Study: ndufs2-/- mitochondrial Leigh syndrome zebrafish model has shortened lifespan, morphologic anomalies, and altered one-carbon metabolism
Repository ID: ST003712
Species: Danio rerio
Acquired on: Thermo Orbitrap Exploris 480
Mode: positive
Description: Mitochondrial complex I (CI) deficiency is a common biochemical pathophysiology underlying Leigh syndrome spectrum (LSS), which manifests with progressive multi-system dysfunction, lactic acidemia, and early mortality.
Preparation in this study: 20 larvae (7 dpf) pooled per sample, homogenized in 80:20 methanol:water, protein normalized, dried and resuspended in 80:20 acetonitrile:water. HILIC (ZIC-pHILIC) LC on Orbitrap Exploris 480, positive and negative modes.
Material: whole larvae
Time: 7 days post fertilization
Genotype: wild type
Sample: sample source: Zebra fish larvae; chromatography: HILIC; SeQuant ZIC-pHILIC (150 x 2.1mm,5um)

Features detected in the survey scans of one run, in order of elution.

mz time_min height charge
230.141 9.59 8.4e4 -
388.255 9.59 8.1e4 -
151.116 9.59 7.4e4 -
381.151 9.62 1.8e5 -
737.995 9.62 1.8e5 -
127.001 9.62 1.1e5 -
188.092 9.62 9.7e4 -
186.124 9.62 9.3e4 -
507.988 9.64 3.0e5 -
270.149 9.64 2.8e5 -
172.153 9.64 2.1e5 -
654.970 9.64 1.6e5 -
203.007 9.64 1.5e5 -
221.018 9.64 1.4e5 -
176.023 9.64 1.4e5 -
566.057 9.64 9.3e4 -
758.223 9.64 8.5e4 -
82.537 9.64 8.4e4 -
545.960 9.66 1.0e6 1
166.052 9.66 7.4e5 -
649.973 9.66 3.7e5 -
115.219 9.66 3.5e5 -
136.061 9.66 2.9e5 -
202.073 9.66 2.3e5 -
629.974 9.66 2.1e5 -
94.045 9.66 2.1e5 -
601.953 9.66 2.1e5 -
164.067 9.66 2.0e5 -
1080.921 9.66 2.0e5 -
649.023 9.66 2.0e5 -
610.980 9.66 1.7e5 -
123.041 9.66 1.4e5 -
1037.471 9.66 1.4e5 -
217.050 9.66 1.3e5 -
184.046 9.66 1.1e5 -
202.076 9.66 1.1e5 -
592.005 9.66 8.7e4 -
1150.988 9.66 7.8e4 -
162.043 9.66 7.4e4 -
199.039 9.69 1.1e6 -
532.974 9.69 1.1e6 1
567.929 9.69 9.5e5 1
142.035 9.69 8.8e5 1
545.951 9.69 8.4e5 1
1076.950 9.69 8.3e5 1
633.996 9.69 7.0e5 1
622.021 9.69 6.2e5 1
588.015 9.69 5.3e5 -
124.025 9.69 4.3e5 -
652.006 9.69 4.2e5 1
1117.977 9.69 3.8e5 1
1074.916 9.69 3.7e5 1
592.969 9.69 3.4e5 -
547.984 9.69 3.0e5 -
1153.892 9.69 3.0e5 1
224.088 9.69 2.8e5 -
1047.955 9.69 2.7e5 2
668.968 9.69 2.6e5 -
604.988 9.69 2.5e5 -
1156.916 9.69 2.2e5 1
1059.441 9.69 2.0e5 1
1134.948 9.69 1.9e5 -
127.002 9.69 1.8e5 -
112.778 9.69 1.6e5 -
226.776 9.69 1.4e5 -
206.078 9.69 1.3e5 -
310.202 9.69 1.2e5 -
132.494 9.69 1.1e5 -
685.204 9.69 1.0e5 -
196.004 9.69 1.0e5 -
1133.382 9.69 9.8e4 -
184.063 9.71 8.7e5 1
1154.093 9.71 6.9e5 -
1154.394 9.71 6.9e5 -
410.027 9.71 6.1e5 -
210.080 9.71 5.8e5 -
428.038 9.71 5.7e5 -
375.115 9.71 5.5e5 -
160.046 9.71 5.3e5 -
1052.947 9.71 5.0e5 1
1049.814 9.71 4.6e5 -
348.071 9.71 3.9e5 -
652.990 9.71 3.9e5 1
1135.388 9.71 3.3e5 -
290.099 9.71 2.2e5 -
560.926 9.71 1.8e5 -
589.995 9.71 1.8e5 -
266.116 9.71 1.5e5 -
814.970 9.71 1.4e5 -
532.968 9.71 1.4e5 -
565.994 9.71 1.4e5 -
651.047 9.71 1.2e5 -
375.225 9.71 1.1e5 -
962.747 9.71 1.1e5 -
626.957 9.71 1.1e5 -
102.055 9.71 1.0e5 -
671.001 9.71 1.0e5 -
588.027 9.71 9.8e4 -
126.022 9.71 9.1e4 -
643.928 9.71 8.9e4 -
